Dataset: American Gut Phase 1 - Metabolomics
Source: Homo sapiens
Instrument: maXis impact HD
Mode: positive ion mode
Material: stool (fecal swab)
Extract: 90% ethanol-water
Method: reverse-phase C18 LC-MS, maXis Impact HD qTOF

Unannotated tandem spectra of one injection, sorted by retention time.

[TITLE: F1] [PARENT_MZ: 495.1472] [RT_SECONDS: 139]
180.1006[964]
214.0714[393]
232.1013[381]
243.1195[381]
247.1208[500]
259.1249[405]
261.2141[357]
278.7671[405]
283.1095[357]
287.1484[619]
313.2033[417]
319.8668[357]
320.0710[345]
349.1419[393]
375.2113[619]
376.2116[631]
417.2125[357]
461.2425[381]
477.2591[428]
492.2785[417]
493.1767[1405]
495.1502[9999]

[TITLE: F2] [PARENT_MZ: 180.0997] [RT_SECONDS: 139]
80.0504[800]
95.9767[574]
120.0511[383]
121.0605[417]
122.0694[557]
134.9387[400]
138.0923[1009]
151.0953[348]
155.9738[348]
163.0799[574]
180.1019[9999]

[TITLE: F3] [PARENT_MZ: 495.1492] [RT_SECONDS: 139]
150.0933[325]
175.1109[305]
183.0836[296]
222.0877[305]
256.0441[384]
331.1717[433]
338.0349[296]
370.1341[453]
375.2008[1123]
387.4691[512]
404.0865[296]
414.1151[315]
415.1982[552]
416.0884[315]
416.2471[315]
421.2115[315]
430.0077[305]
431.0502[384]
437.3548[335]
492.2191[345]
493.1625[493]
495.1473[9999]

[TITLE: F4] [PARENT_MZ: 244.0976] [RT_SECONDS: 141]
82.0717[625]
86.0958[852]
96.0459[1761]
102.0937[3864]
103.0591[1108]
104.0611[852]
107.0495[1421]
114.0927[625]
121.0119[1080]
123.1186[937]
124.1161[881]
128.1093[824]
131.0535[1250]
132.0522[710]
149.0567[1250]
155.9922[597]
162.9275[1051]
165.0895[824]
182.9163[710]
202.1041[767]
210.0540[654]
244.0994[9999]

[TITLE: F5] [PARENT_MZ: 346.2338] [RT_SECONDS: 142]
89.0602[2837]
133.0860[3515]
177.1122[1593]
221.1393[434]
283.1766[412]
327.2015[9999]
328.2047[2561]
329.2072[474]
344.2278[596]

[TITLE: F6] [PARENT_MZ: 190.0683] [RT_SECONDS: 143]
126.0441[987]
139.0523[1932]
146.0420[300]
148.0574[1048]
155.0476[191]
161.0655[4733]
168.0548[435]
181.0402[204]
190.0680[9999]

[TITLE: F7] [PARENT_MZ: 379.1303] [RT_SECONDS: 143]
207.0537[479]
233.0714[656]
277.0972[587]
319.1366[2297]
377.1417[9999]
379.1310[6230]

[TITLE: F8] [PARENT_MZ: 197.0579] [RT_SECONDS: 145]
98.0145[174]
113.0398[169]
126.0440[1299]
139.0548[671]
146.0423[1009]
148.0572[478]
154.0535[174]
155.0452[406]
159.0492[908]
163.0316[188]
163.0984[174]
164.0155[203]
168.0545[4050]
177.0441[232]
197.0572[9999]

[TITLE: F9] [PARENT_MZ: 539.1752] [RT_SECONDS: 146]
130.0680[288]
182.1039[280]
186.0516[247]
203.0609[255]
243.1291[247]
244.0050[239]
267.0089[239]
314.9446[288]
366.1594[280]
377.1498[897]
378.1515[354]
419.2253[1267]
420.2357[691]
431.6759[263]
438.2525[288]
439.2506[354]
448.1653[329]
499.0071[584]
501.1546[263]
502.1649[263]
537.1957[321]
539.1747[9999]

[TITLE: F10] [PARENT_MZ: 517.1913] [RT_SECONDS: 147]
86.0374[625]
188.0726[515]
212.1739[515]
214.0468[919]
231.1163[1066]
244.1305[570]
256.1033[643]
305.1583[717]
330.8528[625]
332.1108[607]
346.9942[570]
358.1475[515]
387.2095[515]
391.1889[570]
419.1875[717]
437.2368[9999]
438.1865[533]
438.2369[1213]
489.0642[607]
499.2166[515]
503.2337[809]
515.2219[717]

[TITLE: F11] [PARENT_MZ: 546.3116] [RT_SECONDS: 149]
96.0600[615]
129.0985[747]
132.0665[1780]
158.0832[681]
173.0936[659]
213.0466[725]
227.9703[703]
260.1390[747]
279.0282[835]
307.3837[945]
415.2048[703]
418.3369[637]
423.1277[769]
429.0505[703]
451.2227[989]
456.2923[1099]
466.8663[1099]
481.2625[857]
488.1520[725]
528.2921[945]
534.2568[879]
546.3092[9999]

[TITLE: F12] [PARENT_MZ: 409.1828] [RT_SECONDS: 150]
233.0665[305]
349.1825[856]
407.1903[6337]
409.1829[9999]

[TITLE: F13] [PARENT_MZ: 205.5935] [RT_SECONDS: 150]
117.0360[690]
124.9896[501]
126.0424[870]
139.0516[2136]
145.0188[2088]
148.0599[832]
161.0657[9923]
163.0282[2409]
174.0704[671]
183.0790[9999]
184.0814[605]
189.0418[2136]

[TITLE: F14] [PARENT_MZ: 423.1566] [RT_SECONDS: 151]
363.1648[1787]
421.1679[9999]
423.1561[7123]

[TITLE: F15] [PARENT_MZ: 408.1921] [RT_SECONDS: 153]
349.1829[5123]
350.1876[1044]
408.1926[9999]

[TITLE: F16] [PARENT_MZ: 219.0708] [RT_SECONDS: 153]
80.0951[154]
115.0060[176]
120.0249[198]
126.0437[211]
130.0483[333]
133.0173[307]
139.0532[1268]
146.0428[1243]
155.0467[218]
159.0504[231]
159.1908[147]
161.0130[157]
161.0649[756]
162.0657[173]
163.0306[455]
168.0555[2619]
177.0451[215]
181.0632[1329]
190.0667[2290]
191.0685[327]
207.0546[183]
219.0717[9999]

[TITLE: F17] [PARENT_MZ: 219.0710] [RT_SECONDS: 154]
117.0390[250]
126.0438[214]
133.0345[150]
134.0415[167]
139.0528[867]
146.0425[1291]
148.0547[320]
155.0445[240]
159.0496[671]
161.0659[1545]
163.8530[167]
168.0549[1671]
176.1679[184]
177.0604[150]
181.0615[250]
189.0417[177]
189.7791[150]
190.0683[3650]
195.0537[163]
196.0730[180]
207.0590[190]
219.0705[9999]

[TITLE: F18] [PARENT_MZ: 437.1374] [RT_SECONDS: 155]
145.0187[409]
159.0316[238]
161.0753[220]
163.0282[256]
177.0439[659]
189.0467[488]
203.0603[250]
207.0487[421]
209.0876[238]
221.0705[518]
247.0851[256]
252.0862[293]
277.0113[213]
277.0943[226]
291.0759[250]
291.1123[305]
349.1799[287]
363.1697[305]
379.1281[1189]
395.2116[226]
435.2219[1763]
437.1371[9999]

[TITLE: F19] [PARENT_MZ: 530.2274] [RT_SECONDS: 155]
100.0212[734]
103.0407[584]
111.0452[501]
146.0264[8549]
147.0355[985]
177.0921[551]
181.0504[618]
190.0526[851]
194.1180[584]
271.0862[534]
278.9382[518]
359.2127[551]
385.0976[701]
385.1924[618]
385.6527[668]
399.1829[484]
426.0485[584]
439.1329[501]
467.2875[601]
473.1462[501]
527.2412[935]
530.2240[9999]

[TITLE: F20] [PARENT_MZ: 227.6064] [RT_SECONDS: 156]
89.0594[770]
119.0009[452]
122.1270[452]
126.0440[1300]
139.0540[1049]
145.0183[2974]
161.0648[8357]
163.0280[3957]
181.0356[1444]
183.0777[5672]
187.0293[1656]
189.0434[4005]
190.0501[606]
196.0844[1242]
200.9410[501]
205.0919[9999]
206.0953[520]
207.0538[5527]
207.0877[472]
208.0553[433]
225.0657[635]

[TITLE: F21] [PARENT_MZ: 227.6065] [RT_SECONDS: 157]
126.0438[1562]
139.0512[926]
145.0179[2746]
161.0677[3995]
163.0278[3116]
174.0743[572]
177.0397[483]
181.0404[757]
183.0783[5353]
189.0444[4098]
190.0442[507]
205.0918[9999]
207.0560[4390]
208.0589[403]
225.0646[757]

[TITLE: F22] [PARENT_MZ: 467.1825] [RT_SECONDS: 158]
145.0155[163]
163.0292[157]
177.0390[104]
189.0442[447]
207.0550[442]
221.0706[128]
233.0710[612]
234.0685[159]
247.0821[111]
251.0801[462]
277.0941[306]
278.1022[159]
291.1142[105]
321.1225[144]
335.1422[130]
349.1903[98]
365.1469[321]
379.1660[111]
407.1938[374]
409.1776[298]
465.1935[1792]
467.1826[9999]

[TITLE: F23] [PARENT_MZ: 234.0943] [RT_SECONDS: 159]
119.0011[164]
126.0444[212]
135.0508[204]
139.0521[919]
145.0192[216]
146.0402[262]
148.0576[376]
152.0649[198]
159.0514[232]
161.0646[2474]
168.0552[322]
174.0737[322]
177.0464[236]
181.0630[220]
183.0789[1575]
189.0473[316]
190.0689[226]
196.0856[302]
205.0930[1712]
207.0533[546]
225.0891[172]
234.0939[9999]

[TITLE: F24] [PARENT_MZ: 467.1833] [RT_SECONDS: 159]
349.1841[453]
407.1890[2081]
465.1948[9999]
467.1874[1258]

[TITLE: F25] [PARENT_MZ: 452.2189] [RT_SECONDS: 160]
393.2107[5582]
394.2137[1117]
452.2187[9999]

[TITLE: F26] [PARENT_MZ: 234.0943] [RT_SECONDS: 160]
117.0438[206]
126.0478[793]
138.0548[251]
139.0524[1039]
145.0168[578]
146.0422[255]
148.0606[296]
152.0618[354]
161.0655[1844]
161.9508[237]
163.0306[475]
174.0728[1594]
181.0652[448]
183.0776[1871]
189.0440[336]
196.0891[282]
203.0622[237]
205.0913[2101]
206.0969[260]
207.0551[569]
207.1228[202]
234.0939[9999]

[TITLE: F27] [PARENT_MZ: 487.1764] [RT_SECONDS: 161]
207.0536[158]
224.1048[184]
265.1027[162]
277.0948[188]
291.0645[228]
295.1489[232]
317.1590[217]
340.0540[195]
423.2320[853]
429.0685[221]
429.1686[3806]
429.2262[177]
430.1737[820]
431.1715[173]
443.1839[177]
444.1862[188]
467.1736[857]
468.1606[228]
472.2784[235]
485.1558[199]
485.1900[173]
487.1767[9999]

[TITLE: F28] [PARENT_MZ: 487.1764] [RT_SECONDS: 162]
113.0611[291]
177.1089[255]
181.1125[510]
207.0406[267]
257.1634[255]
284.1245[328]
323.9552[322]
331.1571[255]
392.2783[285]
396.1222[261]
423.2304[1687]
424.2373[370]
429.1718[2798]
430.1712[619]
443.1898[285]
455.2515[352]
467.2037[382]
484.2750[2336]
485.1582[497]
485.2319[479]
485.2805[583]
487.1751[9999]

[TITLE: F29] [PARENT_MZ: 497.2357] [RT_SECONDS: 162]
145.0224[81]
183.1021[93]
207.0509[79]
221.0491[88]
227.0558[79]
261.0888[98]
271.1143[79]
283.1377[91]
317.8766[88]
480.3139[79]
491.0815[103]
494.1961[81]
495.1805[88]
495.2443[1899]
497.2358[9999]

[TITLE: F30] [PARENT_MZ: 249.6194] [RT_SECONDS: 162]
117.0389[417]
139.0522[1011]
145.0180[3455]
149.0137[404]
161.0651[2803]
163.0280[2159]
174.0755[1069]
181.0380[991]
183.0784[2757]
189.0454[3213]
196.0828[1741]
205.0400[443]
205.0936[4393]
207.0546[4230]
218.0977[587]
227.1044[9999]
233.0699[4421]
240.1148[411]
